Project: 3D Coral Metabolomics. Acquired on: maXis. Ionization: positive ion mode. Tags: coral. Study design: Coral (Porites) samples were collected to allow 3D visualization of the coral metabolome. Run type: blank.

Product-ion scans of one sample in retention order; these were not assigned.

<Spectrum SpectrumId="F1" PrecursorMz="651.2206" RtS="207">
<peak_mz>604.429 597.933 568.290 536.855 531.076 523.158 517.120 515.200 500.863 473.817 466.910 466.855 461.070 455.300 446.865 442.928 441.039 422.499 406.265 389.937 377.007 376.922 375.095 362.006 341.008 339.112 338.109 337.104 331.013 313.019 303.952 275.093 203.107 191.025 177.167 171.126</peak_mz>
<int>10 9 16 9 12 9 10 10 9 11 13 10 10 11 11 12 11 13 10 13 10 10 11 16 11 8 14 100 11 10 12 10 11 14 11 11</int>
</Spectrum>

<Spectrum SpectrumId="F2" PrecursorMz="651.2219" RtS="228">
<peak_mz>613.189 593.193 558.786 536.800 532.887 512.821 499.090 494.920 472.926 470.866 466.223 452.831 451.939 446.987 418.882 413.012 404.948 392.458 384.988 365.128 358.968 350.938 348.912 348.203 344.958 344.131 340.343 339.109 338.106 337.104 327.022 319.001 304.986 302.906 214.999 147.006</peak_mz>
<int>5 8 7 8 6 8 7 7 6 7 6 5 7 6 5 8 7 6 6 8 5 8 9 5 11 11 6 6 17 100 7 7 7 5 6 10</int>
</Spectrum>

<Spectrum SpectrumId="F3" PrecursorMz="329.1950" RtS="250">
<peak_mz>313.201 304.944 301.047 279.080 265.177 254.984 228.083 210.043 198.022 177.040 173.051 173.011 171.012 158.995 153.004 151.053 149.061 121.033 118.046 105.035 92.064</peak_mz>
<int>11 5 6 8 10 10 11 13 9 13 14 10 26 13 10 16 100 11 15 52 12</int>
</Spectrum>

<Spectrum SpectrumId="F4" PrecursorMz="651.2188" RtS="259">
<peak_mz>598.909 569.109 554.110 545.144 543.067 540.545 517.146 512.969 503.085 473.159 466.188 459.023 456.042 454.821 446.163 444.917 417.045 402.974 365.269 362.187 351.180 340.372 338.168 338.105 337.106 333.927 330.951 307.141 303.159 295.886 252.893 249.726 226.169 191.058 182.834 181.075</peak_mz>
<int>14 10 10 10 12 14 11 14 11 18 10 9 10 9 10 11 13 9 13 10 11 9 11 50 100 12 17 19 19 11 16 17 10 11 16 13</int>
</Spectrum>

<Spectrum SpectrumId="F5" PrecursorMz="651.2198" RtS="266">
<peak_mz>590.349 565.217 548.868 536.955 512.829 498.072 495.122 480.934 463.026 462.787 451.051 448.029 446.923 446.797 442.283 436.911 422.106 373.006 341.918 340.068 339.961 339.181 338.888 338.108 337.105 323.014 319.917 310.957 304.964 300.909 283.209 265.054 264.928 264.071 190.051 181.086</peak_mz>
<int>9 13 12 10 9 11 8 11 9 9 14 9 8 9 8 9 9 8 13 8 8 8 9 27 100 10 8 8 9 11 10 15 11 9 13 11</int>
</Spectrum>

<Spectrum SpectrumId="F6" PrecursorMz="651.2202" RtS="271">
<peak_mz>633.051 563.461 530.966 528.980 501.183 470.922 469.120 468.247 467.116 463.001 461.112 457.181 451.077 448.989 444.951 433.941 408.925 407.965 390.978 372.021 365.138 361.008 353.179 352.888 350.971 338.848 338.104 337.104 325.944 323.000 316.973 302.930 295.151 277.962 243.061 218.966</peak_mz>
<int>13 8 8 7 11 7 10 10 11 9 7 12 9 14 13 8 15 9 9 7 10 12 7 11 8 7 29 100 8 11 10 8 10 9 15 9</int>
</Spectrum>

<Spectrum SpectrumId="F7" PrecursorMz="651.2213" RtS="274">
<peak_mz>612.076 608.962 598.321 592.263 573.090 565.194 554.990 532.157 525.411 503.522 470.840 458.894 454.007 449.179 413.278 402.878 396.852 395.021 394.847 384.991 379.852 369.151 365.129 338.111 337.104 335.221 327.949 325.226 314.917 304.177 266.156 250.223 209.073 185.137 136.850 57.894</peak_mz>
<int>10 11 11 9 10 8 10 8 9 11 9 14 8 9 9 9 11 8 9 9 11 8 8 15 100 10 8 10 10 11 9 8 16 11 8 8</int>
</Spectrum>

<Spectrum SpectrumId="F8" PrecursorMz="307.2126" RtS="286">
<peak_mz>250.163 241.110 223.103 207.126 205.111 193.124 189.066 173.019 172.990 172.019 171.015 157.001 155.019 154.988 154.009 153.007 147.001 145.091 139.991 139.024 138.995 138.013 137.008 135.030 129.054 128.053 122.991 121.015 119.059 118.997 116.004 113.062 111.048 104.054 103.039 98.896</peak_mz>
<int>10 12 13 11 11 16 14 27 10 22 100 10 26 22 10 28 10 10 11 12 15 11 60 11 10 17 12 78 12 17 10 13 14 16 11 15</int>
</Spectrum>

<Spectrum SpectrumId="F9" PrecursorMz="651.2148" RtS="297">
<peak_mz>607.834 563.107 550.839 544.118 530.132 518.955 517.896 511.416 486.978 469.284 466.952 462.842 431.258 421.012 414.657 413.116 406.950 347.294 345.969 340.134 339.106 338.108 337.106 336.729 335.184 300.930 300.896 290.986 257.134 250.191 246.960 241.221 236.964 233.084 226.181 126.962</peak_mz>
<int>14 17 14 14 13 14 14 13 15 19 14 12 18 17 14 14 13 12 21 19 12 53 100 12 19 19 14 18 12 16 19 16 21 13 14 16</int>
</Spectrum>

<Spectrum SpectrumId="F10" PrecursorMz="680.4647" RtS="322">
<peak_mz>680.461 673.622 664.245 628.538 604.033 591.277 590.373 589.948 576.302 572.186 529.789 491.948 443.995 425.076 401.790 391.127 380.872 377.002 366.958 366.140 363.274 361.178 360.891 354.223 348.990 346.961 337.219 337.106 332.798 323.140 300.982 279.123 268.027 248.894 241.045 234.093</peak_mz>
<int>100 19 23 24 22 18 20 22 21 19 18 16 17 16 20 21 24 20 15 16 18 17 20 21 19 17 15 28 16 15 19 21 16 16 19 18</int>
</Spectrum>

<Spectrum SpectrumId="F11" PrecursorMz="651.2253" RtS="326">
<peak_mz>637.198 608.129 567.109 565.024 556.115 525.037 470.883 470.676 448.972 446.881 442.129 426.425 397.236 377.056 366.147 365.140 363.016 345.234 344.278 339.145 338.112 338.000 337.218 337.105 331.204 326.295 321.216 309.001 276.116 251.025 247.085 194.982 175.030 155.035 107.963 75.002</peak_mz>
<int>10 11 11 14 13 12 15 16 14 9 11 11 9 9 10 12 12 16 10 11 40 15 12 100 12 10 10 10 10 9 12 10 10 15 11 9</int>
</Spectrum>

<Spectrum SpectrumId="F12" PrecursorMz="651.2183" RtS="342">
<peak_mz>649.409 630.522 555.041 522.012 514.013 491.802 486.991 483.151 480.747 477.245 471.254 471.008 458.916 441.907 441.289 393.138 367.186 339.097 339.013 338.146 338.109 337.104 324.026 306.020 300.909 298.999 296.988 294.902 277.177 257.038 252.972 231.059 227.138 225.222 192.062 119.085</peak_mz>
<int>12 9 10 9 12 9 9 10 13 9 10 12 9 9 9 11 12 9 14 10 13 100 12 12 10 11 11 11 10 11 9 15 10 10 11 11</int>
</Spectrum>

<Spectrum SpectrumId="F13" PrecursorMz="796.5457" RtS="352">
<peak_mz>796.549 794.301 759.300 725.891 677.021 662.954 635.071 615.465 603.242 590.325 575.085 573.004 570.988 541.835 535.036 458.806 450.908 447.933 434.957 414.216 390.982 365.930 358.915 335.753 333.157 319.079 314.924 312.252 251.129 233.161 215.129 215.059 184.094 158.131 140.067 123.117</peak_mz>
<int>100 19 16 14 14 14 14 15 15 21 15 14 18 17 14 21 14 20 18 16 16 17 19 20 16 15 15 21 20 16 15 22 17 15 15 15</int>
</Spectrum>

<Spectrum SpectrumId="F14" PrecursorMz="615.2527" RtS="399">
<peak_mz>611.885 601.477 599.420 597.451 595.194 580.528 527.988 513.230 510.294 509.261 500.165 467.331 446.983 441.056 429.045 379.198 378.946 356.858 353.251 339.114 338.110 337.966 337.105 335.114 331.179 307.089 305.135 291.193 283.176 241.107 233.194 197.087 133.089 128.952 109.063 89.059</peak_mz>
<int>11 11 8 15 9 8 9 11 8 10 11 11 8 8 9 10 10 10 9 11 17 11 100 10 11 9 15 9 9 10 9 10 11 9 13 14</int>
</Spectrum>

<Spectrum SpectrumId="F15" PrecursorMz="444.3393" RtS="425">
<peak_mz>444.337 441.528 419.704 403.254 383.211 366.239 359.197 349.279 343.206 340.864 327.187 325.151 315.090 288.105 282.117 281.179 271.976 258.986 253.975 240.086 229.001 223.074 219.964 217.055 214.958 213.033 169.083 166.137 163.000 160.991 159.113 156.956 150.068 134.017 104.995 79.082</peak_mz>
<int>100 21 40 18 36 21 27 21 25 30 24 26 22 21 25 24 23 21 22 24 27 20 25 26 29 23 26 30 24 25 32 23 28 20 26 41</int>
</Spectrum>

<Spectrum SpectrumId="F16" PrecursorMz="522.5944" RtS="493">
<peak_mz>522.596 520.401 520.261 519.277 470.374 469.021 439.475 422.282 417.353 395.072 393.064 377.334 352.078 349.238 337.100 332.236 327.183 323.168 313.166 310.292 309.281 305.249 304.069 296.166 279.193 270.327 264.954 251.038 244.875 237.114 213.006 184.075 175.038 155.017 107.085 76.028</peak_mz>
<int>100 12 19 10 13 11 11 12 14 11 9 10 13 12 9 11 12 10 9 9 10 14 13 11 11 14 11 12 10 11 15 10 11 9 12 15</int>
</Spectrum>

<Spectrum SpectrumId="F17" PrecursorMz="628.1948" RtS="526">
<peak_mz>444.289 431.096 430.078 429.083 372.104 371.101 367.171 359.029 357.069 356.072 355.071 342.021 341.029 339.037 301.059 300.064 299.062 297.091 295.152 288.966 287.015 285.006 283.056 281.050 269.979 269.000 268.978 268.004 261.970 226.043 225.045 224.065 223.066 167.056 136.063 78.104</peak_mz>
<int>14 23 14 25 32 30 14 68 23 29 100 17 21 18 19 18 85 23 16 15 27 51 23 33 17 16 22 19 15 21 29 18 80 24 18 14</int>
</Spectrum>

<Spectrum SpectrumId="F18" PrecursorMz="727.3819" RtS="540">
<peak_mz>716.411 680.440 543.878 490.846 486.040 450.225 416.278 415.279 414.277 413.266 411.196 385.019 369.315 368.918 352.930 339.182 339.111 338.111 337.106 317.310 313.899 310.898 287.107 270.977 267.159 253.880 252.091 236.050 195.961 195.110 162.009 156.098 141.059 139.036 135.089 113.060</peak_mz>
<int>3 3 3 4 3 3 4 3 5 12 4 3 4 3 3 3 6 24 100 3 3 4 4 5 4 4 4 4 3 3 4 3 4 4 3 4</int>
</Spectrum>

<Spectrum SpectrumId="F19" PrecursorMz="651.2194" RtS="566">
<peak_mz>648.347 567.446 557.522 520.184 511.066 508.965 502.279 473.427 457.194 456.391 444.307 443.315 421.988 406.994 377.145 346.791 340.226 339.115 338.109 337.146 337.104 335.225 311.157 306.021 265.110 264.278 249.117 243.946 233.076 213.111 212.166 199.053 177.091 176.002 142.137 133.082</peak_mz>
<int>12 12 8 10 10 10 10 10 9 9 16 12 9 10 10 11 9 12 34 11 100 8 10 13 12 12 11 14 12 10 14 9 9 8 11 11</int>
</Spectrum>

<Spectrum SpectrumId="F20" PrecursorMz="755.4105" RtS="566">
<peak_mz>753.470 565.520 559.110 557.015 554.827 529.574 475.215 443.303 443.150 401.240 400.965 385.780 366.102 346.277 342.768 340.160 339.117 338.114 337.107 312.091 309.204 304.059 302.342 299.364 289.219 262.949 243.198 235.208 227.151 187.087 170.119 158.967 150.946 138.062 125.139 113.064</peak_mz>
<int>13 11 13 12 14 13 13 12 15 14 11 12 13 15 10 12 15 28 100 12 13 12 14 11 12 15 12 10 13 12 14 13 13 14 16 12</int>
</Spectrum>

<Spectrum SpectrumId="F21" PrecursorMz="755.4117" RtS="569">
<peak_mz>735.639 708.198 693.464 685.567 629.545 608.541 596.805 585.428 445.878 419.179 381.186 362.830 338.111 337.105 337.029 336.806 324.188 317.002 302.183 281.053 261.070 243.852 240.228 233.021 216.920 202.139 184.030 175.060 173.155 166.883 165.088 151.114 136.052 133.084 117.094 90.978</peak_mz>
<int>10 10 10 9 11 13 9 15 10 10 10 14 17 100 9 11 10 10 11 12 10 12 9 11 10 10 12 11 11 12 14 10 12 11 11 9</int>
</Spectrum>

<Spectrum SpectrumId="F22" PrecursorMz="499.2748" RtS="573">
<peak_mz>499.274 497.577 496.568 491.991 347.128 346.787 345.138 323.869 290.159 281.983 281.242 271.326 267.126 264.857 263.123 254.042 247.107 240.157 237.105 235.153 232.893 219.030 209.171 196.058 193.097 185.892 184.976 184.893 176.985 174.054 165.052 155.012 148.119 124.087 115.113 97.027</peak_mz>
<int>100 10 23 10 13 10 12 10 10 11 12 16 12 10 14 23 10 11 11 11 11 12 13 13 12 11 15 19 16 13 12 12 10 10 16 12</int>
</Spectrum>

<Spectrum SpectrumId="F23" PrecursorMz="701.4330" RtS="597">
<peak_mz>701.427 550.336 529.021 513.235 475.029 439.325 437.265 437.036 405.220 404.892 402.276 393.202 382.161 379.291 376.837 361.197 359.212 344.777 337.104 305.177 283.113 235.132 235.098 221.113 216.923 213.111 189.022 181.954 169.047 147.018 117.092 117.057 115.072 111.117 91.054 89.063</peak_mz>
<int>100 9 12 10 8 8 9 8 9 10 10 9 9 9 9 8 10 8 12 8 9 8 8 8 11 8 8 9 10 10 9 10 9 9 10 12</int>
</Spectrum>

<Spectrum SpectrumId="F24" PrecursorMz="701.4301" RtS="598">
<peak_mz>701.434 615.513 591.345 587.489 579.054 568.322 511.907 469.069 440.188 427.946 407.978 398.974 388.188 377.003 369.250 365.847 363.096 359.872 359.025 355.071 349.260 346.195 345.766 337.127 324.825 315.966 305.208 267.117 247.057 233.067 222.949 209.117 209.082 206.875 84.089 83.090</peak_mz>
<int>100 12 11 10 11 10 11 10 12 11 11 12 10 11 10 12 16 12 11 18 10 11 10 12 10 11 10 11 16 14 11 10 10 11 11 15</int>
</Spectrum>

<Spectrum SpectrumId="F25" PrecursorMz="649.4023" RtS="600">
<peak_mz>649.407 647.472 598.535 573.314 549.381 537.272 525.347 517.255 481.224 480.168 469.091 449.382 439.192 405.352 388.815 387.169 351.967 338.115 338.066 337.106 336.259 326.773 313.197 307.149 295.152 277.052 276.235 255.152 244.850 232.081 227.199 203.938 173.150 153.051 149.023 107.967</peak_mz>
<int>10 14 10 10 9 13 10 10 11 11 11 10 9 10 9 34 10 16 11 100 11 12 11 10 12 11 10 13 10 10 10 10 10 10 9 10</int>
</Spectrum>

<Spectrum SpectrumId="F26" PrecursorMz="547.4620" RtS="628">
<peak_mz>545.395 412.979 365.167 365.136 361.907 345.255 337.105 325.162 298.349 297.074 295.053 291.000 235.958 235.138 235.059 226.974 221.204 219.154 212.001 209.071 195.102 190.010 179.104 175.036 172.126 172.038 167.099 163.051 161.095 148.013 135.004 133.084 126.077 124.125 101.071 100.112</peak_mz>
<int>56 67 63 55 59 60 79 55 100 70 70 57 55 67 65 54 60 62 61 55 79 66 54 53 55 55 71 53 54 62 58 61 71 62 69 59</int>
</Spectrum>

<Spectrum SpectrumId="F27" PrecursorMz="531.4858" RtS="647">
<peak_mz>531.484 487.347 473.302 453.038 445.265 443.317 403.209 385.217 369.002 346.180 338.102 337.113 313.015 299.150 294.223 282.982 281.101 281.043 271.110 259.963 255.031 251.132 248.857 238.128 232.154 225.094 224.105 217.058 216.924 200.177 198.151 172.985 163.003 146.120 133.098 132.988</peak_mz>
<int>100 8 9 10 8 8 8 8 8 8 9 8 11 8 8 8 10 9 10 9 8 11 8 8 8 9 9 8 16 13 10 10 11 8 10 10</int>
</Spectrum>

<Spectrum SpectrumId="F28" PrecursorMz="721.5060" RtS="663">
<peak_mz>685.435 664.451 663.459 661.502 634.958 633.481 632.426 617.513 611.605 607.391 601.339 598.442 552.329 551.327 496.275 495.263 430.908 409.211 400.050 320.985 292.229 285.183 277.207 244.163 242.927 233.178 229.960 186.120 176.134 176.068 175.135 151.078 150.985 117.093 115.076 106.968</peak_mz>
<int>100 14 27 20 14 13 18 16 13 19 15 14 22 22 17 14 13 16 14 14 14 15 17 14 16 22 16 17 14 21 27 15 14 14 15 15</int>
</Spectrum>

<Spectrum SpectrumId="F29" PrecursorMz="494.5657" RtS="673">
<peak_mz>494.567 492.407 492.319 436.169 383.223 378.069 366.159 311.259 309.155 308.160 308.108 271.326 270.323 267.133 263.094 255.057 244.853 242.281 236.958 234.075 217.074 216.924 211.056 185.890 184.988 179.076 176.070 175.952 171.002 170.968 170.117 163.004 158.963 137.076 96.928 86.944</peak_mz>
<int>100 12 13 16 13 14 12 12 13 16 17 16 14 12 12 16 14 14 13 16 12 13 13 16 15 17 15 13 16 13 12 25 12 18 15 12</int>
</Spectrum>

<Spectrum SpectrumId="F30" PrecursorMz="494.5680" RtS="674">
<peak_mz>494.565 492.311 476.312 398.228 383.168 369.216 367.194 361.805 360.204 334.156 310.986 309.166 305.965 303.128 295.155 292.069 286.360 256.914 244.853 233.027 232.063 230.977 226.950 200.033 187.999 186.916 184.986 181.118 177.064 176.066 164.002 149.139 147.016 135.003 104.008 101.103</peak_mz>
<int>100 9 10 10 9 10 10 13 10 9 9 10 10 11 13 15 9 10 9 11 11 10 9 11 10 9 12 14 9 10 10 13 8 13 18 13</int>
</Spectrum>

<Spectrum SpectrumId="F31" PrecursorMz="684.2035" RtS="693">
<peak_mz>608.394 552.331 551.376 464.272 432.091 431.094 430.087 429.088 423.254 362.024 361.029 360.030 359.028 358.114 356.072 355.068 341.015 338.099 315.965 312.287 299.061 285.013 283.263 254.067 239.097 226.954 225.043 224.074 223.065 221.085 220.094 218.918 205.234 168.995 149.044 147.066</peak_mz>
<int>28 46 33 26 34 47 100 70 25 51 91 72 84 24 66 81 63 26 25 28 63 32 28 27 26 36 85 28 38 29 25 40 26 25 41 45</int>
</Spectrum>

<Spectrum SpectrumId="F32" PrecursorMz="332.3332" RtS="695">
<peak_mz>332.334 330.333 330.247 330.195 330.098 329.232 316.163 306.177 296.327 293.171 290.170 288.118 267.214 264.957 261.310 261.147 249.073 243.120 241.273 240.269 231.875 219.107 216.125 214.777 205.046 202.071 200.036 195.849 169.081 161.054 150.063 149.062 149.025 105.037 102.095 91.055</peak_mz>
<int>26 10 11 10 12 8 8 9 8 9 12 13 8 10 11 9 10 8 8 21 9 10 10 9 11 10 8 10 8 9 13 100 8 23 15 28</int>
</Spectrum>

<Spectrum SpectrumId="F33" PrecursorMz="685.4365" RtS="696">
<peak_mz>685.441 671.520 625.527 573.981 430.086 429.094 405.060 383.858 369.954 361.030 360.029 359.030 357.072 355.069 313.103 309.278 295.104 289.121 256.959 249.114 239.100 232.272 226.945 225.052 218.925 216.925 215.168 205.086 203.030 185.884 169.063 152.123 150.985 149.054 135.002 87.979</peak_mz>
<int>100 16 16 14 21 23 14 15 14 14 34 46 20 19 14 14 25 16 14 14 27 16 14 34 17 21 14 15 14 16 14 15 26 18 14 26</int>
</Spectrum>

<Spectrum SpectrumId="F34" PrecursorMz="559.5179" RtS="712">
<peak_mz>559.521 557.530 526.277 385.073 377.744 372.163 358.087 348.188 337.109 331.957 330.091 320.982 300.948 299.092 269.249 260.024 255.063 255.009 253.927 249.162 241.119 236.108 233.024 231.059 230.990 226.950 225.148 221.867 216.920 205.892 166.127 158.966 147.015 145.943 133.088 87.978</peak_mz>
<int>100 9 9 8 8 8 9 9 18 10 8 9 9 9 10 10 9 10 11 9 8 8 9 8 9 12 8 9 14 10 9 17 17 9 8 9</int>
</Spectrum>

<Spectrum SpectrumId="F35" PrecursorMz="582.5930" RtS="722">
<peak_mz>538.562 537.657 447.008 444.310 359.024 341.959 341.181 334.054 331.968 331.943 303.121 301.317 300.311 299.307 289.209 283.282 282.332 282.282 281.298 243.282 239.034 236.099 226.948 218.916 200.236 197.078 181.088 180.894 176.071 163.005 156.991 148.022 135.000 123.077 90.979 67.908</peak_mz>
<int>11 11 12 12 12 11 11 11 11 16 14 14 18 58 12 56 22 100 34 11 12 12 13 12 12 12 19 15 12 12 12 14 11 12 10 12</int>
</Spectrum>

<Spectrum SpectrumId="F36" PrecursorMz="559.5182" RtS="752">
<peak_mz>559.517 433.122 418.297 315.185 310.187 299.071 294.019 290.949 286.962 284.268 263.955 239.129 232.954 231.098 231.062 226.952 218.922 212.989 200.957 197.081 194.010 168.980 167.930 164.126 158.961 147.102 147.016 135.009 130.097 120.982 115.074 110.076 105.001 89.064 82.948 80.949</peak_mz>
<int>100 9 9 8 9 9 9 11 9 12 8 10 9 12 9 19 9 9 10 12 12 11 10 9 11 8 10 8 12 13 12 10 10 14 11 11</int>
</Spectrum>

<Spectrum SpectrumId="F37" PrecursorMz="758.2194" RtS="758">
<peak_mz>659.300 646.414 503.104 487.017 484.529 473.275 441.356 431.102 429.093 415.038 387.030 383.145 364.988 361.026 359.027 355.069 349.264 342.014 312.066 307.228 300.073 299.063 286.047 281.051 279.977 275.076 239.097 228.128 226.955 223.066 222.081 200.956 191.036 167.050 162.997 137.111</peak_mz>
<int>14 15 19 14 14 19 17 19 62 25 15 15 15 21 23 52 24 14 16 17 16 100 15 22 18 15 52 14 25 15 16 19 14 14 14 18</int>
</Spectrum>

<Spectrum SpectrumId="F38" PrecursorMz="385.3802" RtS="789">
<peak_mz>345.086 343.158 341.135 340.325 337.295 336.291 328.162 325.329 324.327 323.987 310.197 283.152 273.102 269.250 264.088 254.137 253.829 251.154 246.879 237.117 232.066 217.093 216.125 213.073 184.888 178.129 165.111 151.100 148.039 140.083 114.093 113.138 97.104 95.087 95.060 85.089</peak_mz>
<int>7 6 6 6 6 6 7 15 100 8 9 7 8 8 6 8 6 8 6 12 6 7 8 7 9 7 6 7 11 9 6 8 9 9 7 6</int>
</Spectrum>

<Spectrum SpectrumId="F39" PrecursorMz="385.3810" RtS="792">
<peak_mz>383.467 383.370 382.748 382.339 369.143 368.162 354.286 345.182 340.039 326.335 325.332 324.326 302.142 268.274 268.118 265.116 238.100 232.093 230.971 230.048 225.162 214.037 206.900 203.143 197.123 191.129 171.030 163.071 160.953 129.063 116.984 114.093 110.101 98.107 87.042 67.904</peak_mz>
<int>10 6 6 7 7 7 7 9 8 7 10 100 12 8 9 6 9 6 8 9 9 8 6 5 6 5 7 6 7 8 8 7 7 7 10 6</int>
</Spectrum>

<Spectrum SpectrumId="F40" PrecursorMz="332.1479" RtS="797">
<peak_mz>317.136 276.152 269.761 262.140 261.028 259.168 235.980 231.122 230.144 219.086 217.908 217.876 215.126 199.095 189.077 182.115 181.008 177.893 171.014 165.111 151.078 150.063 149.061 131.928 107.056 107.042 106.038 105.035</peak_mz>
<int>8 7 9 7 8 11 12 8 7 10 9 10 9 12 8 11 10 6 11 13 10 19 100 9 7 12 4 65</int>
</Spectrum>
